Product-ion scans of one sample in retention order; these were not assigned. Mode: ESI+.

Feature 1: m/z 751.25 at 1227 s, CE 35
230.96 : 7
251.18 : 6
277.11 : 5
291.10 : 6
303.17 : 5
311.11 : 36
323.21 : 66
325.17 : 82
335.22 : 9
364.84 : 8
371.18 : 5
401.14 : 11
419.31 : 5
435.13 : 6
455.18 : 9
482.40 : 5
495.76 : 5
505.14 : 14
517.02 : 6
523.08 : 21
541.15 : 16
544.20 : 5
559.04 : 100
575.25 : 5
589.13 : 8
676.36 : 5
710.61 : 5
733.24 : 13

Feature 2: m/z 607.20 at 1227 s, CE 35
363.16 : 9
395.24 : 100
396.34 : 4

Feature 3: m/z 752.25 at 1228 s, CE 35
311.95 : 13
323.37 : 27
324.24 : 52
325.25 : 34
326.23 : 80
337.22 : 23
341.45 : 14
352.21 : 11
413.13 : 12
420.09 : 13
489.89 : 26
504.99 : 14
559.03 : 21
560.19 : 100
575.97 : 33
579.15 : 23
588.06 : 16
590.25 : 16
603.98 : 12
614.49 : 19
624.13 : 32
631.34 : 14
633.47 : 12
666.43 : 11
689.19 : 11
708.13 : 16
733.77 : 14
734.38 : 14

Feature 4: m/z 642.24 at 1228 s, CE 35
233.27 : 10
323.25 : 10
327.16 : 22
347.19 : 9
355.74 : 12
379.14 : 15
418.34 : 11
429.35 : 14
430.29 : 32
436.08 : 39
449.38 : 14
475.12 : 20
480.02 : 20
480.78 : 13
483.21 : 12
508.36 : 9
558.02 : 15
558.80 : 15
561.15 : 23
562.86 : 10
588.88 : 11
606.29 : 15
606.97 : 44
609.70 : 21
610.36 : 12
612.82 : 9
614.26 : 58
624.20 : 100

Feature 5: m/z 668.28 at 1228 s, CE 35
191.20 : 15
209.26 : 43
231.08 : 12
303.18 : 14
353.05 : 8
370.70 : 10
378.31 : 11
379.17 : 16
389.16 : 13
395.13 : 10
407.06 : 30
421.37 : 11
424.71 : 39
439.00 : 33
442.28 : 10
456.91 : 41
474.17 : 12
508.14 : 16
509.17 : 40
510.36 : 9
553.27 : 10
622.26 : 11
623.31 : 13
632.19 : 15
632.88 : 100
649.63 : 33
650.26 : 64
651.27 : 8

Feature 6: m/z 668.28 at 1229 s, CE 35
191.13 : 25
209.26 : 35
231.01 : 24
249.11 : 7
273.16 : 12
353.05 : 9
366.99 : 7
370.80 : 8
388.91 : 36
407.01 : 26
421.23 : 15
424.62 : 33
425.24 : 9
439.18 : 19
442.09 : 10
444.31 : 18
456.55 : 15
474.23 : 8
506.15 : 9
509.22 : 31
510.11 : 10
553.37 : 8
593.22 : 7
614.95 : 15
631.99 : 23
632.95 : 100
649.65 : 48
650.30 : 41

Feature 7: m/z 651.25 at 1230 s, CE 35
227.15 : 9
243.33 : 6
343.31 : 6
352.18 : 9
399.18 : 32
407.04 : 17
425.02 : 16
455.12 : 7
457.18 : 46
475.03 : 39
489.25 : 16
503.14 : 12
505.27 : 7
536.85 : 7
549.40 : 22
563.90 : 21
575.15 : 6
576.87 : 10
583.12 : 6
593.52 : 8
605.59 : 16
615.34 : 9
619.09 : 100
619.89 : 13
629.70 : 27
632.97 : 54
638.68 : 42
642.44 : 12

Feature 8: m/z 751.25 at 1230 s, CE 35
215.20 : 13
291.24 : 26
307.37 : 17
311.18 : 59
316.97 : 14
323.24 : 100
325.23 : 41
335.40 : 30
413.20 : 13
426.49 : 16
440.64 : 22
455.29 : 23
484.12 : 14
505.00 : 18
508.30 : 14
540.91 : 42
557.23 : 17
558.97 : 82
571.46 : 14
574.34 : 14
659.01 : 20
685.24 : 17
707.24 : 21
716.92 : 15
719.32 : 29
730.49 : 28
732.16 : 32
733.27 : 32

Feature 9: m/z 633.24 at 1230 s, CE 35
191.25 : 9
209.25 : 100
249.22 : 3
421.11 : 4
485.03 : 3
575.95 : 4
597.08 : 3
614.97 : 13
620.58 : 6

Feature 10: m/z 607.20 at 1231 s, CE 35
363.31 : 9
395.25 : 100
396.33 : 5

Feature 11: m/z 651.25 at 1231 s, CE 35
381.28 : 11
399.34 : 14
407.21 : 25
413.00 : 9
421.21 : 9
424.98 : 15
431.48 : 17
440.04 : 12
443.13 : 13
457.18 : 100
474.74 : 40
475.40 : 14
499.31 : 12
519.23 : 11
557.51 : 13
561.20 : 19
568.19 : 18
569.63 : 15
585.27 : 18
589.42 : 14
601.38 : 9
606.55 : 54
607.45 : 25
615.07 : 43
619.16 : 72
627.55 : 16
631.48 : 10
633.24 : 83

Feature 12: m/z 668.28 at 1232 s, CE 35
191.13 : 31
209.21 : 35
225.30 : 6
227.26 : 6
231.01 : 24
248.83 : 13
273.07 : 8
285.26 : 7
370.88 : 6
385.13 : 7
388.49 : 10
389.10 : 33
406.32 : 10
406.98 : 17
420.88 : 8
424.07 : 10
424.97 : 22
438.92 : 28
456.91 : 28
474.11 : 21
492.25 : 13
513.81 : 8
571.32 : 7
614.62 : 9
632.27 : 18
633.09 : 100
650.23 : 69
651.17 : 7

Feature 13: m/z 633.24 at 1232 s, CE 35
191.21 : 11
209.24 : 100
457.13 : 5
471.21 : 4
491.10 : 3
574.27 : 3
615.04 : 7

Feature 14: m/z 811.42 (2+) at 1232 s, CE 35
308.32 : 4
665.80 : 4
666.47 : 17
680.19 : 53
680.96 : 20
722.99 : 18
727.92 : 6
736.79 : 100
737.56 : 41
788.48 : 32
793.65 : 10
995.44 : 4
1065.42 : 4
1066.38 : 8
1164.56 : 8
1165.57 : 19
1166.61 : 7
1222.58 : 9

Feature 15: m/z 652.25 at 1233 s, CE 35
213.29 : 14
230.32 : 6
259.19 : 13
279.03 : 20
320.99 : 6
339.44 : 10
376.17 : 22
399.20 : 11
407.65 : 7
421.70 : 6
423.97 : 30
443.37 : 16
457.86 : 11
476.26 : 28
505.13 : 100
514.16 : 9
523.29 : 15
551.70 : 8
559.32 : 10
588.68 : 13
596.55 : 9
608.27 : 7
616.54 : 10
619.96 : 39
620.82 : 9
624.17 : 12
634.05 : 63
635.17 : 7

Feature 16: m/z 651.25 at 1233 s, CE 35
222.51 : 15
226.72 : 49
231.10 : 18
289.18 : 16
341.98 : 14
343.10 : 14
354.24 : 25
387.30 : 16
399.13 : 22
424.79 : 51
431.20 : 16
442.98 : 60
457.15 : 100
458.86 : 15
474.73 : 26
485.25 : 22
519.30 : 49
553.72 : 19
559.29 : 34
570.22 : 26
576.01 : 14
602.93 : 14
607.26 : 22
615.49 : 35
619.23 : 93
632.50 : 38
633.28 : 96
637.39 : 29

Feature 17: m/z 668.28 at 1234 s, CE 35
191.18 : 32
209.02 : 36
231.09 : 17
248.63 : 17
249.25 : 7
273.11 : 6
302.95 : 9
334.92 : 8
353.03 : 14
370.89 : 14
388.80 : 37
406.66 : 28
407.38 : 12
420.99 : 16
424.68 : 37
438.72 : 40
439.42 : 11
456.72 : 21
457.41 : 7
474.16 : 14
492.18 : 7
514.15 : 7
606.08 : 7
614.98 : 24
632.32 : 47
633.01 : 100
638.03 : 9
650.24 : 76

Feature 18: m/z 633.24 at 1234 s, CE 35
191.03 : 4
209.26 : 100
230.86 : 3
233.20 : 4
273.92 : 3
395.08 : 4
424.73 : 5
500.79 : 6
507.33 : 4
512.35 : 3
527.17 : 4
532.75 : 3
574.48 : 3
575.58 : 5
589.34 : 11
595.13 : 8
597.22 : 12
601.13 : 6
615.13 : 14

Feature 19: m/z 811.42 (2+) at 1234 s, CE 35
666.14 : 13
666.87 : 4
680.21 : 49
681.00 : 11
723.01 : 13
728.27 : 6
736.33 : 16
736.96 : 100
737.98 : 4
788.34 : 19
789.17 : 4
793.60 : 10
995.45 : 3
1066.53 : 6
1164.57 : 8
1165.55 : 16
1166.59 : 5
1222.54 : 9

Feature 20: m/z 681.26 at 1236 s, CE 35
218.17 : 4
248.24 : 25
249.33 : 18
250.28 : 5
285.13 : 5
371.14 : 11
372.10 : 100
373.13 : 56
374.11 : 54
411.33 : 6
413.50 : 5
431.38 : 5
444.34 : 8
500.92 : 7
549.24 : 7
550.83 : 4
551.51 : 8
552.11 : 27
570.34 : 7
601.65 : 4
606.24 : 5
610.07 : 8
617.40 : 6
645.17 : 5
649.16 : 15
653.16 : 5
659.08 : 8
663.08 : 15

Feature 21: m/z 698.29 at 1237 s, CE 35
223.48 : 4
233.21 : 4
271.08 : 4
323.10 : 4
324.77 : 7
325.38 : 20
342.73 : 26
345.95 : 4
426.72 : 4
483.15 : 11
500.98 : 38
517.27 : 5
518.61 : 100
519.41 : 10
522.46 : 5
523.33 : 7
565.47 : 10
566.45 : 8
607.53 : 4
609.12 : 4
648.77 : 10
662.59 : 6
667.89 : 6
669.30 : 10
676.70 : 5
679.22 : 9
680.14 : 8
681.03 : 4

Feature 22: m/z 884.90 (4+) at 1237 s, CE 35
845.25 : 21
849.71 : 21
852.17 : 28
856.60 : 43
860.49 : 17
865.30 : 21
866.28 : 44
869.10 : 24
1054.42 : 17
1063.05 : 20
1064.26 : 24
1071.79 : 39
1081.80 : 18
1084.21 : 20
1085.98 : 30
1086.80 : 24
1092.50 : 21
1098.19 : 16
1099.04 : 15
1099.81 : 23
1111.46 : 18
1127.83 : 43
1130.07 : 58
1130.82 : 100
1135.92 : 57
1136.84 : 35
1141.62 : 44
1147.02 : 18

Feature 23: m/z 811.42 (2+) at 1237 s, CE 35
666.20 : 9
666.82 : 3
680.18 : 41
680.92 : 8
722.78 : 12
727.95 : 5
736.91 : 100
737.93 : 4
788.33 : 15
789.15 : 5
793.18 : 4
793.86 : 7
1065.51 : 4
1066.47 : 5
1164.55 : 7
1165.52 : 17
1166.57 : 4
1222.51 : 8

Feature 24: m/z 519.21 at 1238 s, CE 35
187.32 : 4
207.31 : 3
209.19 : 7
215.09 : 6
233.26 : 9
251.07 : 22
269.31 : 6
307.27 : 14
325.15 : 73
343.09 : 100
344.11 : 4
350.54 : 3
357.31 : 4
363.09 : 3
367.15 : 9
423.56 : 3
430.66 : 3
446.47 : 6
455.91 : 4
465.25 : 3
483.14 : 23
501.12 : 50
510.29 : 4

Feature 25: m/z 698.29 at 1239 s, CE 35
233.13 : 7
325.23 : 13
342.57 : 15
343.25 : 22
413.03 : 4
423.51 : 3
483.08 : 8
486.38 : 3
501.03 : 27
504.07 : 4
518.59 : 100
522.31 : 6
536.25 : 4
541.03 : 3
637.11 : 4
662.21 : 11
663.31 : 6
680.12 : 14
681.26 : 8

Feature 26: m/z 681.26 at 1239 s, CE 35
248.08 : 19
249.10 : 7
372.08 : 100
373.14 : 36
374.16 : 40
510.23 : 4
527.41 : 5
539.07 : 3
551.92 : 35
589.12 : 9
606.14 : 19
648.95 : 5
656.70 : 4
663.05 : 13
668.79 : 3

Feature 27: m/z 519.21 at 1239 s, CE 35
187.30 : 3
209.19 : 8
215.27 : 6
233.02 : 12
251.25 : 36
269.11 : 5
289.00 : 4
307.25 : 17
325.22 : 64
342.59 : 9
343.21 : 100
349.32 : 3
367.19 : 9
418.36 : 3
465.47 : 4
482.99 : 11
500.59 : 11
501.28 : 41

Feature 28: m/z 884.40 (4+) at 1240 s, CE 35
813.40 : 42
848.40 : 60
851.40 : 37
856.52 : 56
865.87 : 38
869.11 : 55
871.36 : 38
1017.06 : 30
1019.79 : 37
1063.47 : 33
1071.87 : 41
1075.60 : 30
1081.23 : 44
1085.94 : 48
1086.99 : 38
1092.36 : 30
1096.86 : 32
1098.34 : 38
1101.10 : 36
1122.08 : 30
1124.55 : 51
1127.15 : 32
1130.25 : 81
1131.04 : 74
1135.63 : 66
1136.50 : 81
1141.43 : 34
1147.11 : 100

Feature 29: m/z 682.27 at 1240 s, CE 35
248.28 : 16
249.21 : 24
250.37 : 15
344.22 : 18
350.83 : 15
372.27 : 69
373.28 : 100
374.19 : 42
375.28 : 54
379.82 : 21
417.30 : 14
429.22 : 12
449.78 : 21
452.34 : 20
515.25 : 26
527.77 : 26
552.98 : 93
557.62 : 11
577.19 : 14
588.84 : 14
591.07 : 36
601.60 : 12
606.99 : 28
633.23 : 29
646.70 : 19
650.56 : 15
664.18 : 46
665.15 : 12

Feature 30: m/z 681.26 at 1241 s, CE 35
248.14 : 33
249.20 : 6
307.95 : 4
372.13 : 100
373.14 : 33
374.12 : 40
433.63 : 5
488.37 : 5
517.05 : 5
528.26 : 4
550.16 : 9
552.07 : 28
606.05 : 11
619.69 : 7
622.33 : 9
663.16 : 16
667.50 : 5

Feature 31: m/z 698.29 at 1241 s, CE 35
233.13 : 10
325.05 : 22
342.57 : 17
343.21 : 29
426.98 : 3
483.15 : 7
487.95 : 4
501.01 : 29
518.67 : 100
536.10 : 4
558.91 : 5
565.50 : 4
616.25 : 4
617.04 : 5
627.08 : 4
663.17 : 5
680.28 : 16

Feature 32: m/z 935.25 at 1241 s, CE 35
299.27 : 8
345.25 : 4
349.45 : 43
432.09 : 9
433.13 : 9
447.36 : 9
497.44 : 17
589.25 : 7
602.87 : 9
665.26 : 11
691.20 : 11
696.29 : 5
706.25 : 27
764.46 : 61
869.77 : 100
872.68 : 3

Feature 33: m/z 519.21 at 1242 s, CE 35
175.01 : 4
205.09 : 5
209.16 : 5
215.22 : 8
224.83 : 3
233.09 : 9
251.26 : 30
269.02 : 7
275.13 : 3
289.19 : 4
307.25 : 8
325.17 : 53
343.15 : 100
344.16 : 15
355.18 : 3
357.09 : 3
367.14 : 8
427.23 : 3
428.93 : 4
438.27 : 3
465.27 : 5
483.10 : 22
501.19 : 56
503.88 : 4

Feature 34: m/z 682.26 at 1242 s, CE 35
248.25 : 19
249.17 : 44
365.86 : 17
372.07 : 23
373.22 : 58
374.23 : 81
375.30 : 22
379.32 : 17
433.51 : 16
434.19 : 26
487.58 : 28
507.31 : 35
510.56 : 17
515.77 : 29
552.26 : 37
553.01 : 61
558.34 : 18
600.66 : 48
607.04 : 23
607.65 : 22
614.27 : 28
623.14 : 27
631.10 : 29
654.36 : 19
661.01 : 45
662.17 : 25
662.82 : 27
663.98 : 100

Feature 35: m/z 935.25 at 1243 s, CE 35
329.13 : 8
332.99 : 100
344.98 : 15
375.27 : 12
464.99 : 53
493.15 : 20
506.18 : 7
648.49 : 38
694.24 : 39
801.10 : 41

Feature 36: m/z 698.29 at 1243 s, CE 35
204.96 : 3
251.04 : 4
285.12 : 3
289.16 : 3
294.56 : 4
306.96 : 6
325.20 : 21
342.96 : 17
413.18 : 3
427.31 : 11
465.27 : 3
469.12 : 6
483.09 : 11
501.05 : 59
517.56 : 10
518.82 : 100
522.18 : 6
536.22 : 9
597.31 : 9
636.07 : 4
656.13 : 4
663.24 : 5
675.39 : 3
680.01 : 11
681.55 : 5

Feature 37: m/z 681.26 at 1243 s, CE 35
248.28 : 33
249.02 : 7
284.25 : 6
326.33 : 9
333.24 : 7
372.20 : 100
373.14 : 16
374.12 : 45
385.26 : 10
425.23 : 6
433.17 : 6
448.56 : 12
449.32 : 15
480.97 : 7
487.09 : 8
505.09 : 7
515.27 : 13
519.08 : 7
550.23 : 5
552.14 : 43
605.37 : 9
606.28 : 26
619.76 : 11
649.43 : 11
656.38 : 8
662.91 : 22
664.91 : 12
667.24 : 14

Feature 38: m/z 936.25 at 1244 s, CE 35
309.39 : 32
332.12 : 21
375.00 : 100
441.05 : 10
452.46 : 30
562.28 : 25
575.42 : 61
627.75 : 78
678.39 : 49
719.75 : 36
802.98 : 61
804.39 : 28
825.23 : 64
833.79 : 21
864.48 : 88

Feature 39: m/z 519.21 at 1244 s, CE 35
215.17 : 4
233.21 : 8
250.96 : 16
269.18 : 19
307.39 : 10
325.09 : 57
343.14 : 86
344.24 : 21
367.04 : 6
415.21 : 4
427.15 : 5
428.09 : 6
430.86 : 12
436.38 : 4
437.12 : 6
438.20 : 10
446.90 : 5
450.49 : 5
453.28 : 11
465.24 : 6
467.44 : 4
468.61 : 5
483.14 : 26
487.29 : 7
489.44 : 9
501.12 : 100
503.75 : 5
509.79 : 5

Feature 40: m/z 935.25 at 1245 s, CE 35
323.32 : 12
330.72 : 55
357.21 : 22
362.21 : 32
374.70 : 19
375.46 : 20
465.25 : 43
500.45 : 24
519.11 : 55
601.35 : 49
639.36 : 54
675.60 : 37
734.93 : 100
753.29 : 68
757.55 : 18
848.49 : 89
855.25 : 13
865.44 : 54
882.04 : 48
885.45 : 52

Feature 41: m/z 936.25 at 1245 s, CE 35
305.13 : 41
309.59 : 20
334.20 : 60
365.83 : 16
375.38 : 25
464.67 : 25
465.33 : 70
588.36 : 33
594.92 : 25
601.07 : 13
643.86 : 100
656.18 : 13
694.20 : 12
774.37 : 34
795.12 : 15
815.50 : 38
899.33 : 24
904.41 : 81
918.40 : 90

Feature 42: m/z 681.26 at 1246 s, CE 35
248.25 : 28
309.17 : 10
333.18 : 8
339.22 : 11
372.13 : 100
373.04 : 25
374.17 : 43
423.58 : 15
434.30 : 18
440.32 : 17
487.26 : 39
488.31 : 8
491.03 : 11
491.81 : 10
505.26 : 23
513.54 : 14
515.02 : 67
515.66 : 20
523.72 : 10
551.90 : 29
589.19 : 16
603.57 : 9
606.14 : 9
619.14 : 10
644.88 : 13
648.40 : 24
651.15 : 13
663.17 : 33

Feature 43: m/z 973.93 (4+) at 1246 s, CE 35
914.41 : 25
934.47 : 25
936.75 : 31
937.51 : 31
941.71 : 37
950.91 : 39
953.66 : 58
956.15 : 47
958.06 : 77
958.81 : 64
960.69 : 57
1118.20 : 30
1118.96 : 24
1147.50 : 25
1179.25 : 44
1199.65 : 25
1200.31 : 34
1217.86 : 30
1237.94 : 43
1242.62 : 25
1243.52 : 56
1244.24 : 49
1248.43 : 41
1249.48 : 100
1250.39 : 51
1254.96 : 98
1255.93 : 63
1260.30 : 37

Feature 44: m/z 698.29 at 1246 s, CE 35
207.32 : 7
251.17 : 5
300.32 : 13
305.23 : 6
307.19 : 9
325.19 : 34
341.80 : 5
342.96 : 35
364.16 : 6
432.48 : 11
483.22 : 19
501.09 : 95
503.63 : 6
517.98 : 10
518.84 : 100
522.37 : 8
536.12 : 9
557.02 : 6
563.94 : 8
599.64 : 10
608.21 : 8
617.58 : 24
619.09 : 7
632.24 : 7
644.45 : 5
654.45 : 10
680.30 : 57
681.20 : 11

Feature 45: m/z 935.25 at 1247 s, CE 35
375.13 : 18
407.27 : 15
433.18 : 6
464.78 : 17
569.83 : 10
640.42 : 7
657.86 : 19
693.25 : 4
750.03 : 20
773.38 : 16
802.94 : 36
845.43 : 16
868.72 : 93
889.15 : 20
911.14 : 100
917.50 : 15

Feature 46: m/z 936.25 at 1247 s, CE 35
299.07 : 13
310.14 : 31
336.90 : 37
392.32 : 9
601.28 : 78
624.39 : 83
658.18 : 9
686.31 : 30
717.88 : 10
773.86 : 44
834.02 : 8
842.49 : 83
864.69 : 29
904.17 : 100

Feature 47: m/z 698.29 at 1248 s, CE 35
277.02 : 9
325.25 : 31
342.93 : 51
346.99 : 18
362.50 : 19
429.76 : 8
432.26 : 14
436.02 : 11
442.18 : 10
464.96 : 23
483.06 : 25
493.51 : 16
501.03 : 69
507.27 : 24
518.15 : 31
519.00 : 100
521.09 : 9
522.18 : 32
566.09 : 12
618.28 : 10
623.37 : 13
624.12 : 24
635.36 : 11
654.62 : 15
662.97 : 12
665.24 : 9
680.24 : 39
681.59 : 8

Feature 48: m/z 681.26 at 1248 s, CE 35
248.18 : 25
295.21 : 16
371.40 : 22
372.26 : 29
372.94 : 20
379.27 : 22
413.58 : 16
421.03 : 39
473.27 : 20
487.49 : 66
497.78 : 43
505.04 : 18
506.25 : 78
515.01 : 100
515.78 : 19
528.79 : 20
551.70 : 20
556.17 : 14
577.70 : 68
579.45 : 13
589.79 : 25
599.85 : 35
609.75 : 20
619.80 : 27
637.39 : 82
645.68 : 13
649.64 : 29
663.21 : 74

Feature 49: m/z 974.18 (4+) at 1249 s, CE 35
905.86 : 27
934.27 : 20
937.12 : 19
938.19 : 25
941.45 : 22
950.20 : 20
953.79 : 38
956.32 : 38
958.21 : 74
960.74 : 49
1118.21 : 24
1123.82 : 17
1157.80 : 24
1173.50 : 23
1179.19 : 50
1199.77 : 24
1200.56 : 17
1210.57 : 33
1217.15 : 29
1238.29 : 50
1243.54 : 61
1244.40 : 41
1248.88 : 36
1249.64 : 100
1254.71 : 66
1255.62 : 40
1259.23 : 20
1260.17 : 25

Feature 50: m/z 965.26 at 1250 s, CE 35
406.74 : 64
467.06 : 8
479.51 : 24
487.26 : 38
514.32 : 23
545.23 : 60
641.57 : 33
759.95 : 15
772.21 : 13
785.11 : 19
836.43 : 56
843.85 : 77
898.70 : 67
928.77 : 20
933.39 : 100
939.19 : 50
947.18 : 93
950.97 : 9

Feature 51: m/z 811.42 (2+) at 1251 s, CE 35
666.23 : 13
680.22 : 44
680.95 : 11
722.79 : 12
723.49 : 6
728.04 : 7
736.86 : 100
737.85 : 4
788.21 : 11
788.91 : 5
793.15 : 4
793.95 : 6
1065.43 : 5
1066.49 : 6
1164.47 : 8
1165.51 : 14
1166.44 : 5
1222.49 : 8

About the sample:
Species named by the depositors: Spinacia oleracea
Mass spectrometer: LTQ-FT (Thermo Fisher Scientific)
Sample: organism: Spinacia oleracea; cultivar: Kanaji; tissue: leaf
Title: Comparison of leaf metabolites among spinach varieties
